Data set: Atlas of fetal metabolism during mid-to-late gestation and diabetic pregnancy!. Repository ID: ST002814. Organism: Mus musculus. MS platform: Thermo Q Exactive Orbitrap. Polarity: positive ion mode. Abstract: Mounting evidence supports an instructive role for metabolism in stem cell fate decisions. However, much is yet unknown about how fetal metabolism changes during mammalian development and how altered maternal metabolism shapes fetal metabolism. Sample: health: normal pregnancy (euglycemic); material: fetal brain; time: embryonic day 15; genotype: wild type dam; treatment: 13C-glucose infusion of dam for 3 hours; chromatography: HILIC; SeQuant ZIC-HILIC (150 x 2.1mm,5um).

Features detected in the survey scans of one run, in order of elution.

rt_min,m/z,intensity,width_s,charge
6.65,259.0920,9.3e4,19,-
6.65,210.0606,6.6e4,32,-
6.65,204.0976,6.0e4,25,-
6.65,277.0886,3.7e4,28,-
6.65,330.1287,3.6e4,22,-
6.65,208.0449,3.4e4,38,-
6.65,487.2120,3.2e4,16,-
6.65,413.0966,3.1e4,16,-
6.65,220.0634,2.9e4,22,-
6.65,100.0760,2.8e4,25,-
6.65,295.1131,2.2e4,13,-
6.65,247.0783,2.1e4,13,-
6.65,289.0481,2.0e4,19,-
6.65,286.1483,1.9e4,16,-
6.65,139.0500,1.6e4,22,-
6.65,180.0441,1.5e4,13,-
6.65,305.1271,1.4e4,13,-
6.70,200.1127,6.5e4,19,-
6.70,183.0432,5.7e4,28,-
6.70,190.0819,4.1e4,25,-
6.70,209.0767,3.2e4,31,-
6.70,261.1549,2.8e4,16,-
6.70,401.1758,2.8e4,22,-
6.70,349.0452,2.7e4,19,-
6.70,348.9453,2.5e4,19,-
6.70,351.1575,2.5e4,16,-
6.70,190.1184,1.9e4,13,-
6.70,135.0665,1.6e4,22,-
6.70,190.0496,1.6e4,19,-
6.70,276.1184,1.3e4,13,-
6.75,212.0639,1.5e5,19,-
6.75,241.1289,1.2e5,22,-
6.75,211.0881,1.1e5,19,-
6.75,176.1279,7.6e4,25,-
6.75,344.0884,7.2e4,31,-
6.75,440.2046,6.9e4,69,1
6.75,332.0743,6.9e4,25,-
6.75,248.1123,5.1e4,22,-
6.75,228.1074,4.9e4,44,-
6.75,208.0779,4.2e4,22,-
6.75,221.0418,4.0e4,19,-
6.75,189.1062,3.7e4,22,-
6.75,574.0931,3.5e4,16,-
6.75,441.1540,3.0e4,16,-
6.75,192.0653,2.7e4,16,-
6.75,184.0893,2.2e4,13,-
6.75,193.1332,2.1e4,31,-
6.75,375.1162,2.1e4,12,-
6.80,212.1291,2.3e5,25,-
6.80,406.1309,2.1e5,28,1
6.80,250.0505,2.1e5,85,-
6.80,212.0863,1.2e5,25,-
6.80,193.0945,9.6e4,25,-
6.80,384.1487,8.8e4,35,-
6.80,350.1008,7.4e4,22,-
6.80,212.1166,5.8e4,25,-
6.80,260.1712,5.3e4,19,-
6.80,302.1437,4.4e4,15,-
6.80,209.0685,4.3e4,25,-
6.80,423.1818,3.5e4,44,-
6.80,422.1045,3.4e4,25,-
6.80,487.2788,3.4e4,12,-
6.80,282.1177,3.3e4,28,-
6.80,382.1992,3.2e4,35,-
6.80,366.1149,3.2e4,12,-
6.80,168.0686,2.8e4,31,-
6.80,158.0211,2.5e4,12,-
6.80,89.1078,2.3e4,35,-
6.80,309.0412,1.9e4,13,-
6.80,733.5542,1.7e4,28,-
6.80,192.0863,1.5e4,19,-
6.86,233.0627,1.9e5,19,1
6.86,205.1180,1.5e5,19,-
6.86,198.0426,1.4e5,19,-
6.86,213.0939,1.2e5,47,-
6.86,164.0291,1.2e5,19,-
6.86,120.0573,1.0e5,19,-
6.86,120.0745,9.3e4,16,-
6.86,174.0759,7.9e4,16,-
6.86,429.1703,7.8e4,16,-
6.86,411.1598,5.8e4,12,-
6.86,274.0913,5.7e4,19,-
6.86,219.0972,5.1e4,22,-
6.86,292.1021,4.8e4,19,-
6.86,213.0845,4.6e4,16,-
6.86,311.1076,4.5e4,22,-
6.86,346.1236,4.3e4,19,-
6.86,176.0914,4.1e4,35,-
6.86,323.9977,3.9e4,16,-
6.86,372.0827,3.7e4,19,-
6.86,102.0441,3.6e4,16,-
6.86,373.2073,3.2e4,16,-
6.86,432.2358,3.2e4,38,-
6.86,391.2831,3.0e4,35,-
6.86,187.1075,2.9e4,22,-
6.86,360.1391,2.9e4,25,-
6.86,301.1415,2.7e4,12,-
6.86,290.1704,2.5e4,12,-
6.86,469.1585,2.4e4,12,-
6.86,246.1332,2.4e4,25,-
6.86,761.5846,2.1e4,28,-
6.91,212.1779,2.0e5,25,-
6.91,358.1963,1.6e5,19,1
6.91,380.1503,1.5e5,19,1
6.91,310.1123,1.4e5,22,1
6.91,239.1232,1.2e5,12,-
6.91,401.2132,1.1e5,22,-
6.91,181.0329,1.1e5,16,-
6.91,332.0946,9.2e4,16,-
6.91,314.0839,8.3e4,19,-
6.91,396.1278,8.3e4,16,-
6.91,232.0424,7.8e4,22,-
6.91,503.2071,7.3e4,19,1
6.91,84.0449,6.8e4,16,-
6.91,236.0728,6.6e4,22,-
6.91,212.1113,4.9e4,25,-
6.91,208.0634,4.9e4,22,-
6.91,245.1128,4.1e4,19,-
6.91,230.0267,4.0e4,19,-
6.91,220.0242,3.8e4,12,-
6.91,308.0902,3.6e4,35,-
6.91,327.1025,3.2e4,19,-
6.91,249.0366,3.1e4,15,-
6.91,186.1233,2.2e4,32,-
6.96,279.0468,2.0e5,16,-
6.96,212.1052,1.7e5,41,-
6.96,120.0823,1.7e5,22,-
6.96,230.1211,1.1e5,47,-
6.96,189.0866,1.1e5,19,-
6.96,312.1159,9.9e4,12,-
6.96,148.0601,9.1e4,16,-
6.96,120.0585,9.0e4,16,-
6.96,474.1601,7.2e4,16,-
6.96,231.0971,4.7e4,16,-
6.96,222.1434,4.6e4,12,-
6.96,212.1375,4.3e4,28,-
6.96,257.1490,3.7e4,47,-
6.96,228.1226,3.4e4,44,-
6.96,218.1494,3.2e4,16,-
6.96,445.0237,2.6e4,12,-
6.96,155.0424,2.5e4,12,-
6.96,332.1468,2.0e4,12,-
6.96,174.1123,1.9e4,25,-
7.01,219.1335,2.3e5,19,-
7.01,174.0871,1.9e5,19,-
7.01,212.1264,1.4e5,35,-
7.01,188.1027,1.0e5,28,-
7.01,223.0807,9.7e4,22,-
7.01,250.1496,8.2e4,16,-
7.01,146.1649,6.7e4,44,-
7.01,120.0859,4.9e4,16,-
7.01,240.1071,4.1e4,19,-
7.01,233.1126,2.8e4,12,-
7.06,104.1073,2.0e5,21,-
7.06,469.1967,1.8e5,13,-
7.06,361.0865,1.6e5,19,-
7.06,296.0649,1.6e5,9,-
7.06,385.1530,1.5e5,12,-
7.06,98.9835,9.6e4,12,-
7.06,86.0605,8.8e4,31,-
7.06,71.0728,6.5e4,12,-
7.06,383.0848,4.9e4,12,-
7.12,184.0729,2.1e5,22,-
7.12,258.0536,2.0e5,16,-
7.12,486.2199,1.3e5,13,-
7.12,283.1093,1.2e5,21,-
7.12,114.0550,5.1e4,13,-
7.17,90.0324,1.0e5,34,-
7.27,90.0458,1.4e5,15,-
7.27,90.0643,1.2e5,15,-
7.31,468.1072,1.9e5,15,-
7.31,301.1263,1.7e5,24,-
7.31,263.0307,1.6e5,12,-
7.31,91.2862,1.3e5,27,-
7.31,340.0834,1.3e5,18,-
7.36,90.0780,1.6e5,24,-
7.42,127.0192,1.8e5,27,-
7.42,503.0592,1.4e5,15,-
7.42,249.1551,1.1e5,31,-
7.42,90.0332,1.0e5,21,-
7.42,110.0072,9.6e4,19,-
7.47,126.0409,2.1e5,19,-
7.47,647.1324,1.5e5,19,-
7.47,485.0701,1.3e5,16,-
7.52,101.0712,1.7e5,16,-
7.52,129.0658,1.6e5,16,-
7.57,189.1228,8.3e4,12,-
7.63,147.0843,2.0e5,12,-
7.63,358.1632,1.9e5,15,-
7.63,147.0864,1.6e5,12,-
7.63,192.0499,1.3e5,19,-
7.63,914.1423,1.0e5,16,-
7.63,367.1490,8.6e4,12,-
7.68,147.1003,2.0e5,19,-
7.68,160.1079,1.7e5,12,-
7.68,177.0389,1.4e5,19,-
7.68,172.1159,6.1e4,15,-
7.68,298.0960,4.8e4,15,-
7.78,152.0731,1.2e5,9,-
7.78,229.0847,1.1e5,15,-
